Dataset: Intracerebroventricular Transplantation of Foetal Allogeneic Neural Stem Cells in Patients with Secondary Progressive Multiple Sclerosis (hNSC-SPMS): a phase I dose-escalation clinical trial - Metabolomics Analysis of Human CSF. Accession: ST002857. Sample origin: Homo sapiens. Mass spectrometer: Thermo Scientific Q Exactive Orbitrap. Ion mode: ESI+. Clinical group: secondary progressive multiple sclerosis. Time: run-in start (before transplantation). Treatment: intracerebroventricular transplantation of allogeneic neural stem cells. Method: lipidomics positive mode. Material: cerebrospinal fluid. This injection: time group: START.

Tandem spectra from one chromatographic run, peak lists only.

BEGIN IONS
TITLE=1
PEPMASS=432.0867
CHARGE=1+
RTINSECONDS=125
54.0835 219
54.9245 219
71.0379 212
91.0579 999
132.1390 263
345.9771 446
362.0278 433
END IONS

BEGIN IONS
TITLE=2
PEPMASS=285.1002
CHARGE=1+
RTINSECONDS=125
52.9446 28
138.0589 32
225.0428 999
225.0618 304
226.0441 45
227.0213 142
227.0411 550
229.0003 81
229.0219 51
261.0310 52
268.9787 157
END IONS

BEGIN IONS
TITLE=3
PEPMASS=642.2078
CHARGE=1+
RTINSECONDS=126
61.9961 837
78.0268 999
79.9741 847
297.0998 865
END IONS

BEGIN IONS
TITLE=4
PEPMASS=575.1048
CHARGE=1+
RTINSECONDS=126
116.9544 782
171.9362 705
260.2500 892
354.8981 760
434.6770 883
468.1798 914
514.2052 999
END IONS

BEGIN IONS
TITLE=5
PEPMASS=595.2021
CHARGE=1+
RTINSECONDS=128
59.0613 999
91.0580 33
END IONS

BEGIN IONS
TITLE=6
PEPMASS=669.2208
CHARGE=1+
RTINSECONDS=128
59.0613 999
END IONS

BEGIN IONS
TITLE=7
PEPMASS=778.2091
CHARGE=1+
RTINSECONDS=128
91.0580 715
96.9311 428
280.2361 527
299.0627 657
355.0706 999
726.7932 533
END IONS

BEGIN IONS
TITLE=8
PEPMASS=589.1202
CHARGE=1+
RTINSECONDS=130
55.0921 813
81.3323 790
97.5886 841
118.0281 807
126.6368 766
151.3648 896
162.2135 930
162.8681 890
218.4602 999
278.3564 842
357.6016 960
END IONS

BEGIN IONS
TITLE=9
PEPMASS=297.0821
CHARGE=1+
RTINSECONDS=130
73.0476 106
91.0580 238
225.0427 151
227.0214 31
234.2809 21
237.0798 20
240.9659 24
256.2632 50
265.0203 50
266.9983 186
281.0507 336
283.0302 999
END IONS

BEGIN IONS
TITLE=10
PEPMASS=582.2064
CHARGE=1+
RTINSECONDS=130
59.0753 499
62.9826 999
91.0586 895
238.1211 718
353.0540 728
484.4720 757
530.5891 769
END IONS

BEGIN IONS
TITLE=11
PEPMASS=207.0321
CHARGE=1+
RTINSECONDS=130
50.3825 812
52.7237 840
52.9282 853
77.3408 825
85.6544 999
109.5252 890
190.4390 979
END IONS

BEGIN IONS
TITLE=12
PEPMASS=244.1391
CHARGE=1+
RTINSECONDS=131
54.0489 32
75.9540 36
79.8936 37
101.0091 80
119.0192 999
137.0296 659
142.0350 594
160.0455 366
161.0659 824
179.0763 746
226.0621 55
228.0407 186
END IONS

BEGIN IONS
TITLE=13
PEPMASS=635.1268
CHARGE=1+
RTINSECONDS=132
66.9378 768
134.1339 938
278.7408 869
442.3067 999
END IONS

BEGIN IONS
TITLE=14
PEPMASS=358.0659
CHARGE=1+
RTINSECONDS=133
72.0057 50
73.0476 216
91.0579 999
92.0574 207
93.0548 183
120.1094 60
191.1067 185
231.7464 61
238.2816 60
270.9748 71
286.0092 133
287.0064 199
288.0091 343
288.3539 69
296.2241 68
299.0638 69
300.0617 462
305.0212 81
306.0175 95
358.0692 261
END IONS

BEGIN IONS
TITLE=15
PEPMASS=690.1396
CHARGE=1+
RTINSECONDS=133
83.8860 458
91.0578 999
167.0550 564
192.8569 489
270.9658 575
330.1073 496
330.9567 555
352.0037 517
396.9413 469
621.1044 567
651.4193 556
656.1111 563
658.8298 573
END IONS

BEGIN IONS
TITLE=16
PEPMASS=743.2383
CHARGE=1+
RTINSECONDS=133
59.0613 999
203.6803 21
213.7011 21
421.4195 22
END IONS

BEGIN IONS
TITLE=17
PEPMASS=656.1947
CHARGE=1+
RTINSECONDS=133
91.0580 999
188.0905 491
326.9573 504
345.8973 500
507.7732 523
566.0607 619
574.9982 644
END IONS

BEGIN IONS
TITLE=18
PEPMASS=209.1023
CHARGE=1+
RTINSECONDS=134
107.0500 28
135.0805 326
149.0234 372
149.0438 107
167.0555 999
169.0347 60
209.1006 63
END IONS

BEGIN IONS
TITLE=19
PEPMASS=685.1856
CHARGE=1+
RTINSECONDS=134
59.9681 328
91.0580 999
101.0095 368
132.0228 434
223.0642 482
279.0081 478
355.0689 652
359.0295 446
532.1457 477
626.7692 482
END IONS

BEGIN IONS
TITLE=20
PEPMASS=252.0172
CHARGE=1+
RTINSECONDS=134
60.5832 550
66.2012 610
79.6370 613
83.4818 635
130.3760 656
167.0552 747
168.0560 999
178.3655 626
229.0019 857
END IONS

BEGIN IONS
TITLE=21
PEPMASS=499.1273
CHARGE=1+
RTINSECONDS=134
58.9854 433
79.8847 412
120.9023 465
246.7914 573
499.1237 999
END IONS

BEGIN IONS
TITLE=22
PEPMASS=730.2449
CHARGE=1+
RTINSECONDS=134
66.0309 685
295.3599 955
610.4409 915
647.9641 999
END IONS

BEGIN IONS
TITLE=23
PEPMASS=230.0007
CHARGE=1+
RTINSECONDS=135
52.0199 805
95.7294 999
END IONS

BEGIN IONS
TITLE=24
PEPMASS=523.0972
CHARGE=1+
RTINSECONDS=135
65.0496 38
73.0475 223
91.0580 999
167.0555 325
225.0427 58
299.0613 123
329.8099 45
340.0984 52
342.9969 54
344.9780 87
349.1693 67
359.0282 439
418.9951 256
END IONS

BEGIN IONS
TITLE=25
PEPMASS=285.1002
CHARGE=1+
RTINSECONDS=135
89.9203 38
90.9789 38
90.9871 38
139.8210 40
169.7890 45
201.9792 40
225.0427 999
225.0618 326
227.0212 210
227.0408 599
229.0005 79
229.0205 65
268.9781 137
END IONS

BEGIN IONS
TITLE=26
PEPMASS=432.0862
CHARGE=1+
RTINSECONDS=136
91.0579 999
111.0610 274
114.1183 263
167.0551 405
324.2759 341
357.1852 273
362.0251 831
END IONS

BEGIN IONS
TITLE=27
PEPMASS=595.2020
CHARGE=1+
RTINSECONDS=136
59.0613 999
73.0476 24
91.0580 194
129.9538 22
167.0554 74
250.8356 29
299.0672 30
325.1382 27
375.6870 30
END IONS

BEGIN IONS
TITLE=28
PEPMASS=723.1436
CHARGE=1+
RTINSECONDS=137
55.7528 705
56.1131 700
72.5061 831
74.5519 791
86.5034 895
102.3148 999
114.5380 828
118.3801 903
256.3210 921
END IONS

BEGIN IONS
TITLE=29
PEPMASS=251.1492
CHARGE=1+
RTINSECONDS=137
75.0452 47
135.0802 89
149.0447 88
167.0556 999
209.1029 187
END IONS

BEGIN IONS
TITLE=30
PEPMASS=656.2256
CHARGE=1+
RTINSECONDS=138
78.8699 999
80.0920 850
266.3068 834
304.1343 941
END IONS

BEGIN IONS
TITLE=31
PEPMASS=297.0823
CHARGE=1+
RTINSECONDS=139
73.0478 58
91.0581 206
99.9978 27
225.0424 164
237.0798 213
256.2633 76
265.0201 41
266.9988 145
281.0506 282
283.0303 999
END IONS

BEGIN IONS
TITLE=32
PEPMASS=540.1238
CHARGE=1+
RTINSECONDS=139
73.0476 250
91.0581 999
167.0546 152
172.1720 111
178.1667 140
223.0650 404
299.0620 272
344.9747 155
358.0676 180
359.0282 279
370.8636 134
415.0337 137
418.9961 986
533.1301 128
END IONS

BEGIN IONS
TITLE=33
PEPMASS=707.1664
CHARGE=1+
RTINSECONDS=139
79.0703 635
113.8484 650
216.2424 723
416.7143 825
698.1939 779
707.1689 999
END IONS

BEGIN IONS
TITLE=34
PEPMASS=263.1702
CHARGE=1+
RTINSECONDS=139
101.0087 55
104.9924 60
119.0193 999
120.0673 57
137.0297 673
161.0406 123
161.0660 811
179.0517 83
179.0765 709
210.9316 52
END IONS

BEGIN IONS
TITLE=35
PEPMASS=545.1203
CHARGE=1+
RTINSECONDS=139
53.0639 818
152.9252 792
166.9058 935
244.0834 999
356.9417 875
END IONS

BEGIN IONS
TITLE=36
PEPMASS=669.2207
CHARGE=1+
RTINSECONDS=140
59.0613 999
91.0580 21
END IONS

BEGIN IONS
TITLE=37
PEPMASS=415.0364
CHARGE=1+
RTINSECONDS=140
73.0477 255
91.0580 999
109.0683 25
119.0860 50
167.0556 26
285.0098 149
326.9674 20
344.9766 646
355.0704 247
415.0367 135
END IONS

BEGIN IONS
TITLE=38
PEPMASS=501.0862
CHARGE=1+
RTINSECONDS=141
52.9724 687
66.0711 736
338.2053 999
356.6612 908
435.1670 859
END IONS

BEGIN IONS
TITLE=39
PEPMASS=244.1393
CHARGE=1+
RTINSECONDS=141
54.9921 28
101.0090 99
119.0191 999
137.0294 634
142.0350 559
160.0455 255
161.0659 703
179.0763 712
189.0375 36
228.0425 46
END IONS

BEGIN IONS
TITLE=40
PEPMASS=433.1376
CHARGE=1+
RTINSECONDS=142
73.0476 186
73.0542 85
91.0580 999
342.9984 121
344.8028 95
344.9779 223
346.9703 169
359.0267 313
END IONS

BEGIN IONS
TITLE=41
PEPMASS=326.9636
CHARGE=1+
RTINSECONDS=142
54.3469 694
64.4762 693
75.9073 888
92.1609 999
320.5049 866
END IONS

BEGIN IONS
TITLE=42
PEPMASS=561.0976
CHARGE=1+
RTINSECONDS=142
64.5623 742
70.3356 809
73.2720 746
100.7318 822
107.4763 999
149.7580 879
261.1196 857
369.0753 909
522.8474 965
END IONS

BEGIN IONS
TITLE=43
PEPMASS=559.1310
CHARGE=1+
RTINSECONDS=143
55.6920 510
79.3015 451
80.4279 458
117.1544 595
120.8192 524
390.3097 612
559.1326 999
END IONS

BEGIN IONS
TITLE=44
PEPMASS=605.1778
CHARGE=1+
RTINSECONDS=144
50.9107 559
63.9584 532
69.9484 663
301.9488 906
390.0394 772
415.0353 764
441.9055 999
END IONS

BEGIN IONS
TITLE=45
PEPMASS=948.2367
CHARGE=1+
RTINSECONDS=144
68.6967 497
81.5742 477
92.1557 999
101.7871 556
170.4200 587
208.7941 569
217.7891 549
615.1887 607
END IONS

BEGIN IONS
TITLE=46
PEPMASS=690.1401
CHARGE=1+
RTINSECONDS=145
91.0580 821
167.0554 664
230.2247 258
534.9675 999
END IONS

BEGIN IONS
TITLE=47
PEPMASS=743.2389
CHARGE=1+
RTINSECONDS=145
59.0613 999
154.3340 123
354.3287 115
END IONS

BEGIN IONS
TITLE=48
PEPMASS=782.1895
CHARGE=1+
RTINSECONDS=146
81.5845 809
91.5605 826
109.7504 811
120.3255 999
132.9902 753
133.0120 772
133.0847 767
167.3045 934
END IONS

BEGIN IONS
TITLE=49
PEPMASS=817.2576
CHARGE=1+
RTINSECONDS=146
59.0614 999
172.0459 185
185.9206 184
186.0997 158
521.8265 200
631.6631 165
END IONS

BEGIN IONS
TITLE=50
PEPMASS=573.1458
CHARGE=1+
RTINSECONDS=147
51.9217 242
300.1388 376
477.4712 400
573.1453 999
END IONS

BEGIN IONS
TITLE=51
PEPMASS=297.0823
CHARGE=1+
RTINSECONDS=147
50.0195 32
51.0642 31
73.0474 57
91.0580 255
132.0009 41
225.0428 144
256.2635 134
265.0191 46
266.9989 174
281.0510 269
283.0302 999
END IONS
